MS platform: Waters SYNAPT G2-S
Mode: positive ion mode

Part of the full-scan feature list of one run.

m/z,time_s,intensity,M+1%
115.645,757,9.8e2,-
182.515,757,9.8e2,-
118.314,757,7.2e2,-
114.120,757,6.0e2,-
182.241,757,5.9e2,-
118.269,757,5.6e2,-
115.859,758,1.8e3,-
115.952,758,8.7e2,-
182.745,758,8.3e2,-
182.715,760,1.6e3,-
115.824,760,1.5e3,-
115.661,760,1.5e3,-
115.777,760,1.1e3,-
182.694,760,1.1e3,-
114.096,760,6.0e2,-
115.727,761,1.5e3,-
182.822,761,9.5e2,-
848.645,761,6.7e2,-
118.381,761,6.6e2,-
118.234,761,6.4e2,-
115.329,761,5.6e2,-
115.718,762,1.7e3,-
115.694,762,1.5e3,-
115.320,762,9.3e2,-
182.869,762,8.6e2,-
182.542,762,6.1e2,-
115.912,762,5.9e2,-
182.801,764,8.6e2,-
115.630,764,7.3e2,-
182.627,765,8.9e2,-
182.599,765,8.7e2,-
115.337,766,9.7e2,-
115.665,766,9.2e2,-
115.246,766,9.0e2,-
115.786,766,7.1e2,-
182.581,766,6.3e2,-
182.177,767,8.2e2,-
115.923,767,5.6e2,-
115.869,768,8.3e2,-
114.049,768,6.1e2,-
182.664,769,6.5e2,-
115.418,769,5.9e2,-
724.332,769,5.8e2,-
115.821,770,9.3e2,-
182.205,770,6.8e2,-
182.759,771,1.0e3,-
182.682,771,9.4e2,-
115.721,772,1.1e3,-
182.261,772,6.9e2,-
115.650,772,5.5e2,-
182.815,774,6.1e2,-
115.683,776,1.6e3,-
115.699,776,1.2e3,-
833.234,776,1.0e3,-
115.823,776,7.9e2,-
115.849,776,7.7e2,-
182.673,776,6.6e2,-
182.129,776,5.9e2,-
115.413,776,5.7e2,-
182.554,777,6.6e2,-
114.083,777,5.9e2,-
115.368,778,1.1e3,-
115.354,779,1.2e3,-
182.650,779,8.3e2,-
115.879,779,6.4e2,-
182.635,779,6.1e2,-
115.801,780,1.1e3,-
115.775,781,1.3e3,-
118.271,781,7.2e2,-
182.152,781,6.0e2,-
115.350,782,8.7e2,-
115.930,782,6.4e2,-
182.081,782,6.4e2,-
115.345,783,9.0e2,-
115.947,783,7.1e2,-
182.594,783,7.1e2,-
810.372,783,6.4e2,-
182.743,784,1.0e3,-
182.763,784,1.0e3,-
115.655,785,7.7e2,-
115.311,785,6.8e2,-
115.389,785,6.1e2,-
182.720,786,8.5e2,-
115.747,786,7.9e2,-
115.483,786,5.9e2,-
182.618,786,5.7e2,-
115.384,786,5.4e2,-
115.295,787,8.4e2,-
115.920,787,6.8e2,-
182.866,787,5.8e2,-
115.737,788,9.1e2,-
487.155,788,6.9e2,-
115.674,789,1.0e3,-
115.257,789,6.5e2,-
471.181,789,6.3e2,-
182.639,789,6.3e2,-
115.598,789,5.8e2,-
115.464,789,5.7e2,-
115.895,790,1.0e3,-
115.677,790,9.6e2,-
115.766,790,8.4e2,-
115.809,790,8.1e2,-
115.646,790,7.9e2,-
115.635,790,7.5e2,-
115.797,790,7.2e2,-
115.396,790,6.8e2,-
182.692,790,6.6e2,-
115.321,790,5.9e2,-
182.572,790,5.6e2,-
115.865,792,7.6e2,-
115.368,792,7.6e2,-
115.928,792,7.0e2,-
115.877,792,7.0e2,-
182.137,792,6.7e2,-
182.768,792,5.6e2,-
638.297,793,6.9e2,-
724.333,793,6.4e2,-
115.888,793,5.4e2,-
182.563,794,6.0e2,-
115.710,795,1.3e3,-
182.753,795,5.8e2,-
182.249,795,5.7e2,-
115.791,796,1.0e3,-
115.843,796,7.1e2,-
236.148,796,5.6e2,-
761.211,797,7.1e2,-
115.725,797,6.5e2,-
182.650,797,6.3e2,-
120.579,797,5.5e2,-
115.660,798,8.9e2,-
115.756,798,8.0e2,-
115.422,799,7.2e2,-
155.069,799,5.4e2,-
115.317,800,9.6e2,-
182.760,800,6.1e2,-
115.786,801,1.0e3,-
115.243,802,1.1e3,-
115.890,802,6.4e2,-
182.673,802,5.4e2,-
115.750,803,7.3e2,-
182.666,803,7.2e2,-
182.787,803,6.6e2,-
182.743,803,6.5e2,-
115.628,803,5.9e2,-
182.688,804,6.5e2,-
115.761,806,8.2e2,-
115.270,806,6.6e2,-
115.771,806,6.5e2,-
182.716,808,6.9e2,-
115.752,808,5.7e2,-
115.783,809,6.0e2,-
115.918,809,5.5e2,-
115.871,810,6.6e2,-
182.633,810,5.5e2,-
115.732,813,8.4e2,-
115.790,813,6.2e2,-
760.221,814,1.2e3,-
115.837,816,5.9e2,-
115.709,818,5.4e2,-
283.127,827,6.2e2,-
212.236,827,5.8e2,-
252.108,829,5.4e2,-
297.143,830,1.7e4,17
305.302,830,3.5e3,12
136.061,830,1.5e3,-
236.148,830,7.2e2,-
226.106,831,1.3e3,-
758.217,839,2.0e4,67
688.201,839,6.0e2,-
486.500,840,3.8e3,40
832.236,841,2.4e4,81
763.215,842,7.1e2,47
429.089,842,5.6e2,-
516.538,847,8.8e2,-
415.034,856,1.2e3,-
503.103,856,6.4e2,-
836.220,856,5.4e2,-
281.050,857,2.0e3,25
429.086,857,7.7e2,-
341.016,859,1.4e3,-
207.031,859,6.6e2,-
817.660,862,6.9e2,-
355.068,863,2.2e3,-
820.731,863,5.9e2,-
808.734,864,5.6e2,-
796.734,866,5.8e2,57
570.593,867,1.4e3,60
279.092,867,8.5e2,-
266.998,867,6.3e2,-
522.594,869,1.3e3,38
822.749,869,6.3e2,75
326.964,869,6.1e2,-
357.066,869,5.5e2,33
836.766,869,5.4e2,48
810.747,870,5.7e2,66
824.758,871,7.3e2,40
845.691,873,5.5e2,-
824.767,875,7.4e2,-
550.625,887,9.2e3,43
356.069,892,7.9e2,-
429.090,897,5.5e2,-
779.151,899,6.6e2,-
837.235,908,6.3e2,-
516.538,918,7.5e2,-
194.154,919,8.5e2,-
763.214,921,6.4e2,-
687.198,927,3.4e3,50
212.236,927,5.4e2,-
836.229,929,1.4e3,-
503.105,934,5.8e2,-
423.197,938,9.6e2,-
389.395,953,5.5e2,-
614.178,956,8.7e2,-
530.526,957,5.5e2,-
401.215,958,5.6e2,-
326.376,971,1.1e3,-
503.104,972,6.8e2,-
429.086,972,5.7e2,-
230.247,974,9.9e2,-
285.333,976,9.0e2,-
269.302,976,8.4e2,-
226.179,976,8.0e2,-
684.199,977,1.7e4,60
706.128,977,9.0e2,-
763.213,977,6.7e2,-
169.133,980,8.2e2,-
402.407,981,6.1e2,-
686.198,982,7.9e3,-
707.129,982,7.6e2,-
612.179,983,4.4e3,-
536.162,983,2.8e3,55
388.392,983,1.7e3,-
130.158,983,8.4e2,-
689.194,983,6.8e2,-
212.236,989,5.5e2,-
182.190,992,5.9e2,-
415.034,994,9.5e2,-
124.086,994,8.0e2,-
836.233,997,1.2e3,-
836.241,1005,8.6e2,-
401.214,1008,6.2e2,-
763.212,1009,6.2e2,-
279.092,1016,8.9e2,25
782.145,1019,7.4e2,46
516.538,1019,6.7e2,-
688.196,1023,1.6e3,40
130.159,1023,1.2e3,-
226.179,1023,6.8e2,-
610.180,1024,1.0e4,58
538.160,1025,1.1e3,-
439.170,1032,1.0e3,-
613.179,1034,1.9e3,48
762.214,1034,1.5e3,-
389.394,1034,6.7e2,-
632.110,1040,7.0e2,-
503.104,1041,6.3e2,-
516.539,1042,6.7e2,-
570.593,1043,6.9e2,-
281.088,1044,6.5e2,-
631.109,1051,1.3e3,-
801.242,1057,1.6e3,-
460.476,1058,5.7e2,-
139.914,1060,8.3e2,-
160.901,1061,1.1e3,-
725.224,1062,5.7e2,53
402.407,1063,6.7e2,-
799.244,1064,2.6e3,74
551.628,1072,1.2e3,-
516.535,1072,6.6e2,-
632.108,1077,7.6e2,-
178.873,1077,7.6e2,-
707.127,1082,1.7e3,-
176.875,1083,2.7e3,-
633.108,1089,8.1e2,-
114.893,1092,6.9e2,-
194.153,1092,5.5e2,-
785.230,1093,5.4e2,58
781.146,1094,1.7e3,-
112.895,1095,1.3e3,-
632.112,1102,7.8e2,-
614.178,1103,5.4e2,-
782.146,1106,8.7e2,-
708.127,1110,9.4e2,-
551.629,1113,1.0e3,-
705.128,1115,2.7e3,-
709.124,1115,6.0e2,-
783.145,1115,5.5e2,-
613.180,1116,1.1e3,-
708.135,1117,5.4e2,-
633.102,1118,5.6e2,-
779.146,1122,2.6e3,-
706.129,1122,1.7e3,-
538.161,1125,8.5e2,-
633.109,1126,5.5e2,-
780.147,1128,2.0e3,-
631.110,1129,6.5e2,-
285.334,1131,8.5e2,15
516.539,1136,6.7e2,-
257.964,1141,5.4e2,-
341.017,1143,5.5e2,-
780.152,1148,1.0e3,-
262.980,1149,5.5e2,-
801.246,1153,1.2e3,-
242.984,1156,8.3e2,-
225.009,1156,6.9e2,-
800.245,1160,1.5e3,-
158.012,1161,1.9e3,-
708.134,1161,5.8e2,-
836.234,1168,7.9e2,-
256.963,1179,1.0e4,-
241.987,1179,1.2e3,-
144.032,1179,5.7e2,-
126.021,1180,7.2e2,-
112.896,1180,7.1e2,-
436.941,1180,6.2e2,-
140.001,1182,3.3e3,8
143.030,1182,1.5e3,-
214.953,1182,7.2e2,-
102.968,1183,7.5e2,-
257.966,1183,7.4e2,-
240.986,1184,4.1e3,-
159.007,1184,2.1e3,-
414.951,1184,8.0e2,15
125.025,1185,8.0e2,-
398.974,1185,5.8e2,-
530.526,1188,5.5e2,37
338.966,1190,1.4e3,-
780.147,1191,1.1e3,-
322.988,1193,6.2e2,-
614.178,1193,6.1e2,-
402.407,1204,5.5e2,27
799.248,1209,1.4e3,-
159.007,1211,1.6e3,-
516.542,1214,5.7e2,-
785.226,1217,5.4e2,-
262.980,1227,5.9e2,-
802.241,1228,7.6e2,-
780.146,1230,1.0e3,-
800.244,1232,1.4e3,-
214.953,1235,5.6e2,-
801.253,1236,7.5e2,-
194.153,1239,5.5e2,-
836.234,1246,6.7e2,-
781.145,1253,9.6e2,20
834.239,1259,2.1e3,-
836.231,1282,7.3e2,-
530.525,1283,5.5e2,-
836.243,1294,6.7e2,-
799.244,1302,1.9e3,-
836.233,1304,7.8e2,-
762.208,1308,5.8e2,-
613.180,1324,8.5e2,-
780.148,1325,1.1e3,-
762.215,1334,9.0e2,-
799.244,1340,1.7e3,-
537.162,1344,7.7e2,-
761.216,1345,1.8e3,-
402.408,1346,6.5e2,-
706.129,1351,9.5e2,-
707.127,1352,9.3e2,-
460.476,1359,6.2e2,-
835.248,1365,5.7e2,-
707.132,1372,7.0e2,-
762.220,1385,7.0e2,-
785.228,1388,5.6e2,-
516.537,1389,5.9e2,-
144.031,1398,5.8e2,-
835.239,1399,1.1e3,-
802.244,1403,7.0e2,-
836.234,1403,6.8e2,-
570.593,1405,5.7e2,-
688.196,1411,8.0e2,-
516.539,1414,6.2e2,-
538.163,1427,6.1e2,-
688.200,1437,6.8e2,-
802.243,1439,6.7e2,-
402.407,1440,5.7e2,-
706.128,1442,9.8e2,-
143.038,1476,5.5e2,-
551.623,1486,5.8e2,-
